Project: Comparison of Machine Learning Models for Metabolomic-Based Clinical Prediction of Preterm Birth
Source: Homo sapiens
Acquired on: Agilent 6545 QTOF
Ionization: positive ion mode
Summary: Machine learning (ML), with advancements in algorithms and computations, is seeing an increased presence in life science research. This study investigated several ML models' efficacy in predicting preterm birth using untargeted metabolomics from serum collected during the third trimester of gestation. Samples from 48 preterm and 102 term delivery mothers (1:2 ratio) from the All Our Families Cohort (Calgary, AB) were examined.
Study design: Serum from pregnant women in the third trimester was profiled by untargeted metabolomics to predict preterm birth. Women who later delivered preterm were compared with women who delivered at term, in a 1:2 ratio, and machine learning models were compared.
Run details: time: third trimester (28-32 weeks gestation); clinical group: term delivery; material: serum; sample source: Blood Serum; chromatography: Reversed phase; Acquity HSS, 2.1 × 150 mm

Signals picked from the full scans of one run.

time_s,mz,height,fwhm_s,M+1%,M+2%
275,476.268,5.8e2,15,-,-
275,213.073,5.4e2,3,-,-
275,261.109,5.2e2,3,-,-
275,566.330,3.1e3,10,-,-
275,206.079,5.8e2,5,-,-
275,358.209,2.1e3,4,21,-
275,986.571,7.5e2,17,-,-
275,695.393,5.4e2,20,-,-
275,538.822,5.0e2,11,-,-
275,145.134,4.7e2,3,-,-
276,123.081,1.5e3,5,-,-
276,217.143,7.7e2,3,-,-
276,609.343,6.5e2,21,-,-
276,520.330,5.5e2,3,-,-
276,931.541,4.8e2,27,-,-
276,212.071,1.2e3,3,-,-
276,196.097,9.8e2,4,-,-
276,586.358,9.4e2,12,-,-
276,199.131,2.0e3,4,-,-
276,273.130,9.2e2,8,-,-
276,460.733,8.9e2,3,55,-
276,694.892,5.2e2,16,-,-
277,402.235,2.0e3,4,22,-
277,104.044,1.6e3,4,-,-
277,111.081,6.3e2,9,-,-
277,616.342,5.5e2,24,-,-
277,347.166,1.5e3,7,-,-
277,58.065,1.3e3,4,-,-
277,481.276,7.6e2,5,-,-
277,245.086,7.2e2,3,-,-
277,118.051,5.6e2,3,-,-
277,309.130,5.5e2,8,-,-
277,150.089,2.8e3,4,-,-
277,239.070,2.1e3,4,-,-
277,193.081,1.1e3,6,-,-
277,138.063,8.9e2,4,-,-
277,642.391,5.0e2,15,-,-
278,174.092,1.2e3,3,-,-
278,929.544,3.0e3,12,47,-
278,211.143,2.3e3,4,-,-
278,265.104,1.3e3,12,-,-
278,673.381,8.2e2,13,-,-
278,97.065,8.1e2,8,-,-
278,615.346,5.5e2,22,-,-
278,247.055,5.1e2,3,-,-
278,220.094,4.7e2,3,-,-
278,641.892,7.2e2,11,-,-
278,143.070,5.9e2,4,-,-
279,241.140,6.3e2,3,-,-
279,135.081,5.5e2,8,-,-
279,664.376,1.2e3,14,-,-
279,469.277,9.3e2,6,-,-
279,451.250,7.4e2,4,-,-
279,349.209,4.7e2,3,-,-
279,139.076,9.8e2,5,-,-
279,221.078,8.4e2,5,-,-
280,212.099,5.5e2,4,-,-
280,385.241,9.6e2,3,-,-
280,378.216,7.6e2,6,-,-
280,137.096,5.9e2,6,-,-
280,679.389,4.7e2,15,-,-
280,183.063,1.9e3,3,-,-
280,234.122,7.4e2,4,-,-
280,205.044,6.6e2,3,-,-
280,243.114,5.2e2,3,-,-
280,307.099,4.7e2,3,-,-
281,400.220,5.7e2,4,-,-
281,233.114,2.4e3,3,-,-
281,663.874,1.3e3,13,-,-
281,286.237,1.7e3,3,-,-
281,279.120,6.8e2,7,-,-
282,728.413,1.5e3,10,37,-
282,587.336,8.1e2,13,-,-
282,622.355,8.1e2,21,-,-
282,671.876,5.6e2,18,78,-
282,229.107,3.1e3,3,15,-
282,283.151,2.4e3,6,13,-
282,217.143,1.3e3,3,-,-
282,672.879,1.0e3,14,-,-
282,531.801,6.9e2,12,69,-
282,291.081,6.4e2,4,-,-
282,239.176,6.0e2,3,-,-
282,369.198,5.4e2,12,-,-
282,716.407,5.0e2,12,76,-
282,719.408,2.0e3,14,59,-
282,261.156,2.0e3,4,20,-
282,163.549,1.6e3,3,-,-
282,350.224,1.2e3,10,36,-
282,169.086,1.1e3,4,-,-
282,699.440,9.5e2,9,36,-
282,143.117,9.0e2,3,-,-
282,289.102,6.3e2,3,-,-
282,211.058,5.9e2,4,-,-
283,397.158,3.1e3,4,14,26
283,250.143,1.5e3,3,-,-
283,728.915,9.5e2,12,56,-
283,189.050,7.3e2,5,-,-
283,664.878,5.9e2,14,-,-
283,679.886,5.2e2,13,102,-
283,211.130,1.5e3,4,-,-
283,471.736,1.0e3,3,59,-
283,143.036,8.7e2,3,-,-
283,720.412,8.6e2,15,-,-
283,223.111,8.0e2,3,-,-
283,959.555,7.4e2,22,-,-
283,750.426,7.0e2,15,-,-
283,335.135,2.1e3,3,19,-
283,783.947,1.2e3,11,105,-
283,103.054,7.1e2,3,-,-
283,670.881,6.1e2,14,-,-
283,697.424,5.9e2,12,73,-
283,587.836,5.3e2,12,-,-
284,238.180,1.5e3,3,-,-
284,625.374,1.5e3,13,-,-
284,726.917,6.3e2,13,120,-
284,805.960,5.9e2,11,112,-
284,427.741,6.6e2,14,-,-
284,904.467,5.5e2,5,64,-
284,172.133,4.9e2,4,-,-
284,219.099,2.4e3,3,-,-
284,782.945,6.8e2,13,-,-
284,265.121,5.9e2,2,-,-
284,750.927,5.7e2,10,-,-
284,734.421,5.6e2,16,-,-
284,296.151,4.7e2,2,-,-
285,775.444,1.4e3,11,55,-
285,279.096,9.5e2,3,-,-
285,289.159,7.1e2,14,-,-
285,861.494,6.7e2,16,-,-
285,314.809,6.4e2,5,-,-
285,677.398,2.3e3,10,44,-
285,921.429,1.6e3,3,-,-
285,461.218,1.4e3,3,52,-
285,608.757,1.1e3,3,50,-
285,216.099,1.1e3,3,-,-
285,257.089,5.5e2,3,-,-
285,454.240,5.0e2,4,-,-
285,168.138,2.8e3,4,15,-
285,320.464,8.2e2,3,48,-
285,411.496,6.5e2,3,73,-
285,281.099,5.5e2,12,-,-
286,774.943,1.4e3,11,-,-
286,597.765,1.1e3,3,70,-
286,480.192,6.2e2,4,-,-
286,252.128,4.9e2,11,-,-
286,735.921,4.8e2,12,-,-
286,525.739,1.3e3,4,51,-
286,329.156,1.2e3,5,-,-
286,831.479,1.1e3,13,-,-
286,592.345,9.4e2,11,48,-
286,451.217,6.9e2,3,-,-
286,643.370,6.7e2,14,-,-
286,783.445,6.3e2,12,-,-
286,784.950,5.9e2,11,-,-
286,406.261,5.9e2,13,-,-
286,217.083,5.6e2,3,-,-
286,544.712,5.3e2,3,-,-
286,218.115,1.7e3,3,-,-
286,253.140,1.6e3,7,-,-
286,736.441,1.6e3,14,-,-
286,830.477,1.5e3,13,85,-
286,839.481,1.3e3,11,86,-
286,573.223,1.1e3,3,57,-
286,363.478,9.2e2,3,48,-
286,917.527,6.4e2,13,-,-
286,236.125,5.7e2,4,-,-
286,307.114,5.1e2,4,-,-
286,416.749,5.0e2,11,-,-
286,580.260,4.8e2,3,-,-
287,554.250,3.1e3,3,55,-
287,382.485,2.0e3,3,63,-
287,179.068,1.5e3,18,-,-
287,726.415,7.3e2,15,-,-
287,565.238,6.4e2,2,53,-
287,698.905,6.4e2,12,62,-
287,231.099,6.3e2,9,-,-
287,132.039,5.5e2,3,-,-
287,126.593,5.4e2,3,-,-
287,576.231,5.1e2,2,-,-
287,121.088,1.2e3,3,-,-
287,414.235,9.5e2,20,-,-
287,861.996,5.9e2,10,-,-
287,790.953,5.8e2,11,-,-
287,845.489,5.2e2,24,-,-
287,495.276,5.0e2,4,-,-
287,251.175,3.2e3,3,12,-
287,209.115,2.5e3,4,12,-
287,391.193,1.4e3,6,-,-
287,886.512,1.2e3,12,39,-
287,895.517,9.7e2,11,-,-
287,782.450,7.4e2,12,-,-
287,261.068,5.9e2,3,-,-
288,847.508,1.2e3,19,-,-
288,792.199,1.2e3,4,-,-
288,791.998,1.1e3,5,-,-
288,792.400,6.6e2,5,-,-
288,840.484,6.6e2,10,53,-
288,894.513,5.7e2,17,-,-
288,917.027,5.2e2,12,-,-
288,791.598,5.1e2,5,66,-
288,449.837,1.1e3,4,62,-
288,685.355,1.1e3,3,-,-
288,685.604,4.7e2,4,-,-
288,424.732,4.7e2,10,-,-
288,211.144,2.1e3,3,-,-
288,895.015,1.2e3,10,54,-
288,685.103,1.2e3,4,-,-
288,405.759,1.0e3,12,-,-
288,642.870,7.1e2,11,-,-
288,674.253,6.8e2,4,81,-
288,838.480,6.4e2,14,109,-
289,161.058,2.2e3,3,-,-
289,666.270,2.0e3,3,64,-
289,655.278,1.6e3,3,69,-
289,788.465,1.4e3,15,58,33
289,864.407,1.2e3,3,47,-
289,684.853,7.4e2,4,40,-
289,432.708,6.8e2,3,-,-
289,576.217,6.4e2,3,-,-
289,791.456,5.6e2,15,187,-
289,459.245,5.5e2,3,-,-
289,120.044,4.9e2,4,-,-
289,713.411,4.8e2,24,70,-
289,110.060,4.8e2,4,-,-
289,565.728,4.7e2,3,-,-
289,272.185,2.2e3,4,16,-
289,165.089,1.8e3,3,-,-
289,676.669,1.6e3,4,123,-
289,525.302,1.0e3,18,-,-
289,197.079,8.7e2,3,-,-
289,887.013,7.4e2,10,-,-
289,429.267,6.7e2,3,-,-
289,781.950,5.2e2,17,-,-
289,446.295,2.9e3,3,16,-
289,837.483,6.2e2,15,-,-
289,655.935,5.9e2,7,-,-
289,260.139,5.4e2,3,-,-
290,613.339,2.4e3,3,27,-
290,941.544,1.2e3,12,84,-
290,580.345,9.9e2,5,51,-
290,951.050,9.4e2,11,-,-
290,698.404,8.3e2,14,-,-
290,194.115,2.2e3,12,-,-
290,191.068,2.0e3,4,-,-
290,123.081,1.3e3,4,-,-
290,886.010,1.1e3,11,-,-
290,942.547,8.8e2,12,-,-
290,753.937,6.4e2,12,-,-
290,234.112,6.3e2,3,-,-
290,242.211,6.0e2,4,-,-
290,318.164,2.1e3,3,22,-
290,233.114,1.0e3,6,-,-
290,475.323,9.0e2,4,-,-
290,655.535,8.6e2,6,-,-
290,203.067,7.4e2,4,-,-
290,949.549,6.1e2,18,75,-
290,151.075,5.9e2,3,-,-
290,819.165,5.7e2,8,60,-
290,837.985,5.5e2,20,-,-
290,95.086,5.3e2,8,-,-
290,137.096,5.2e2,3,-,-
290,655.334,5.1e2,8,-,-
291,421.240,3.3e3,5,16,-
291,957.572,2.0e3,16,-,-
291,893.517,6.5e2,16,102,-
291,455.261,6.3e2,3,-,-
291,201.112,5.6e2,4,-,-
291,545.817,4.7e2,9,-,-
291,819.418,4.7e2,9,-,-
291,297.180,1.9e3,4,20,-
291,655.735,8.6e2,8,-,-
291,516.826,8.2e2,12,-,-
291,273.130,7.2e2,4,-,-
291,900.529,6.8e2,23,-,-
292,207.099,2.5e3,4,11,-
292,209.078,1.3e3,7,-,-
292,247.055,1.1e3,5,-,-
292,472.283,7.1e2,11,60,-
292,949.052,5.6e2,18,81,-
292,223.130,5.3e2,3,-,-
292,810.475,5.2e2,14,-,-
292,846.506,2.8e3,18,-,-
292,950.548,1.0e3,11,58,-
292,958.573,1.0e3,17,-,-
292,98.044,7.9e2,5,-,-
292,733.423,6.5e2,23,-,-
292,583.351,5.2e2,15,68,-
292,998.081,5.3e2,11,-,-
292,893.017,5.1e2,16,-,-
292,141.537,5.1e2,4,-,-
293,372.224,1.4e3,3,-,-
293,483.275,1.2e3,15,54,-
293,461.293,9.4e2,12,72,-
293,809.472,8.9e2,12,-,-
293,754.439,6.6e2,13,39,-
293,595.346,5.2e2,20,-,-
293,360.175,5.2e2,2,-,-
293,181.084,2.1e3,7,-,-
293,162.089,1.5e3,3,-,-
294,140.107,2.0e3,3,-,-
294,538.809,1.7e3,14,62,-
294,153.055,1.6e3,3,-,-
294,352.164,1.3e3,3,-,-
294,317.156,1.2e3,10,-,-
294,899.532,9.0e2,15,-,-
294,997.078,6.7e2,12,135,-
294,315.134,5.6e2,4,-,-
294,227.087,6.3e2,6,-,-
294,594.844,1.1e3,15,-,-
294,809.973,6.7e2,11,-,-
295,527.817,5.4e2,18,-,-
295,948.549,4.9e2,19,-,-
295,243.120,3.2e3,6,12,-
295,483.288,1.1e3,3,-,-
295,636.371,6.6e2,18,51,-
295,167.107,5.8e2,9,-,-
295,182.088,7.2e2,4,-,-
295,865.005,6.3e2,12,64,-
296,199.094,2.8e3,3,-,-
296,221.078,2.3e3,3,-,-
296,649.877,1.5e3,15,-,-
296,703.413,8.5e2,12,-,-
296,199.130,7.4e2,3,-,-
296,517.328,5.8e2,12,-,-
296,601.350,5.0e2,18,-,-
296,340.177,1.9e3,3,31,-
296,594.343,1.7e3,16,-,-
296,486.189,9.0e2,4,-,-
296,971.371,8.0e2,3,51,-
296,247.093,4.9e2,5,-,-
296,435.218,7.9e2,6,-,-
296,865.505,6.6e2,12,-,-
297,329.156,1.3e3,4,-,-
297,657.370,9.8e2,4,-,-
297,976.573,6.0e2,10,-,-
297,329.184,5.9e2,4,-,-
297,656.885,5.0e2,18,-,-
297,123.081,9.8e2,5,-,-
297,572.360,7.2e2,13,66,-
297,178.086,6.7e2,4,-,-
297,345.187,4.8e2,8,-,-
297,109.064,2.2e3,4,-,-
297,490.321,1.2e3,3,-,-
297,238.143,1.0e3,3,-,-
297,183.101,6.4e2,4,-,-
298,124.534,9.2e2,4,-,-
298,140.094,2.4e3,3,-,-
298,169.086,1.8e3,4,-,-
298,265.104,1.3e3,5,-,-
298,650.380,1.3e3,17,23,-
298,288.033,6.6e2,3,-,-
298,921.040,5.7e2,12,104,-
298,279.181,2.8e3,3,19,-
298,359.166,6.3e2,4,-,-
298,121.088,5.7e2,3,-,-
298,263.125,5.1e2,5,-,-
298,140.596,4.6e2,2,-,-
299,465.266,1.9e3,5,22,-
299,712.418,7.2e2,15,-,-
299,742.301,6.1e2,3,-,-
299,814.481,6.6e2,14,-,-
299,627.894,5.2e2,15,87,-
299,806.482,4.9e2,10,-,-
299,165.089,2.0e3,4,-,-
299,760.945,1.6e3,14,-,-
299,210.110,8.0e2,3,-,-
299,920.538,6.4e2,12,92,-
300,650.879,5.3e2,18,-,-
300,639.386,4.8e2,16,-,-
300,207.099,2.0e3,5,17,-
300,705.912,1.3e3,14,-,-
300,281.099,1.0e3,4,-,-
300,747.438,4.9e2,26,-,-
300,761.448,1.7e3,14,48,-
300,196.095,8.5e2,4,-,-
300,204.104,5.3e2,5,-,-
300,231.122,4.7e2,4,-,-
300,750.453,4.6e2,12,-,-
301,271.115,2.0e3,5,-,-
301,213.110,8.7e2,6,-,-
301,323.122,4.7e2,2,-,-
301,638.885,4.7e2,15,-,-
301,175.073,1.6e3,3,-,-
301,768.453,8.0e2,12,-,-
301,691.413,6.5e2,20,68,-
301,984.581,5.8e2,17,-,-
301,109.101,3.1e3,4,-,-
301,705.412,1.8e3,15,48,-
301,873.016,9.0e2,12,-,-
301,372.224,8.9e2,4,-,-
301,817.481,8.7e2,15,-,-
301,712.920,4.6e2,16,-,-
302,362.190,1.9e3,3,32,-
302,105.033,1.3e3,3,-,-
302,131.002,6.3e2,3,-,-
302,219.062,1.1e3,3,-,-
302,701.394,5.4e2,3,68,-
302,260.038,5.3e2,3,-,-
303,235.094,3.3e3,4,14,-
303,153.091,2.1e3,5,-,-
